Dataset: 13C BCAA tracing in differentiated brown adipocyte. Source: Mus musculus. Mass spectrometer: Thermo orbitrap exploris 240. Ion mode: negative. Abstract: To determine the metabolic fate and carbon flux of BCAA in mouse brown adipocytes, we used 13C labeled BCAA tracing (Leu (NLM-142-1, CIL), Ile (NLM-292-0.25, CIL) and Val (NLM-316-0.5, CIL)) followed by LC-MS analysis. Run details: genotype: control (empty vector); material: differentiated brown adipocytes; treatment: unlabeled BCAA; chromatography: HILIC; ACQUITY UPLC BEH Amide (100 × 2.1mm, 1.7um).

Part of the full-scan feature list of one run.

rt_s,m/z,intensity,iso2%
78,134.0460,8.3e4,-
78,339.1994,8.0e4,-
78,203.9708,2.5e5,-
78,287.9945,1.7e5,-
78,225.0436,1.6e5,-
78,212.0620,1.4e5,-
78,185.1184,1.1e5,-
79,267.0852,1.0e6,-
79,124.9717,1.0e6,-
79,129.0646,2.1e5,-
79,101.0357,2.0e5,-
79,164.0565,1.4e5,-
79,227.0328,1.4e5,-
79,261.1093,1.2e5,-
79,268.0957,1.1e5,-
79,252.1010,1.0e5,-
79,290.9690,8.9e4,-
80,214.0334,1.1e6,-
80,297.0749,2.1e5,-
80,366.0779,1.3e5,-
80,282.0833,1.2e5,-
80,323.0024,9.1e4,-
80,239.9704,8.0e4,-
81,129.0596,7.2e5,-
81,187.0146,4.3e5,-
81,129.0657,2.0e5,-
81,179.0381,1.8e5,-
81,159.0663,1.7e5,-
81,267.0906,1.7e5,-
81,207.0512,1.2e5,-
81,425.9739,1.1e5,-
81,142.9822,9.2e4,-
82,129.0609,4.6e5,-
82,279.1087,1.9e5,-
82,230.0072,1.9e5,-
82,275.0209,1.5e5,-
82,189.0113,1.4e5,-
82,321.0053,1.3e5,-
82,298.0782,8.5e4,-
82,97.0407,8.1e4,-
82,552.9379,7.9e4,-
83,115.0427,7.2e5,-
83,224.0858,5.5e5,-
83,79.9573,3.8e5,-
83,291.1088,3.6e5,-
83,277.0930,2.2e5,-
83,127.0038,1.6e5,-
83,297.1346,1.6e5,-
83,172.9579,1.2e5,-
83,336.9890,1.1e5,-
83,355.2234,1.1e5,-
83,114.9363,9.7e4,-
83,374.8798,9.3e4,-
83,427.1973,9.3e4,-
83,132.0633,9.0e4,-
83,419.1297,8.4e4,-
83,163.0071,7.7e4,-
84,293.1245,4.6e5,-
84,438.0265,3.8e5,-
84,167.8368,1.1e5,-
85,202.0726,1.0e6,-
85,199.0379,5.7e5,-
85,163.0612,4.1e5,-
85,224.0414,2.2e5,-
85,159.1028,8.5e4,-
85,357.0138,7.9e4,-
85,89.0244,1.0e6,-
85,173.0456,4.4e5,-
85,202.0663,2.4e5,-
85,337.0240,2.1e5,-
85,201.0349,2.0e5,-
85,243.8995,1.2e5,-
86,115.0764,8.0e5,-
86,221.0667,3.4e5,-
86,225.9640,2.1e5,-
86,244.8974,1.3e5,-
86,251.1138,1.2e5,-
86,164.0023,1.0e5,-
86,225.0866,9.8e4,-
86,207.0049,9.7e4,-
86,454.0004,9.3e4,-
86,338.9853,9.0e4,-
86,233.0667,8.2e4,-
87,115.0374,8.6e5,-
87,353.0197,6.0e5,69
87,161.0455,4.5e5,-
87,158.9774,4.1e5,-
87,197.0223,2.8e5,-
87,160.9744,2.1e5,-
87,413.1816,1.5e5,-
87,286.9514,8.4e4,-
88,351.0040,5.6e5,57
88,253.0695,4.2e5,-
88,71.0139,2.5e5,-
88,474.0978,1.9e5,-
88,172.9986,1.5e5,-
88,113.9913,1.2e5,-
88,333.1114,1.2e5,-
88,499.0138,9.6e4,-
88,354.9983,9.5e4,-
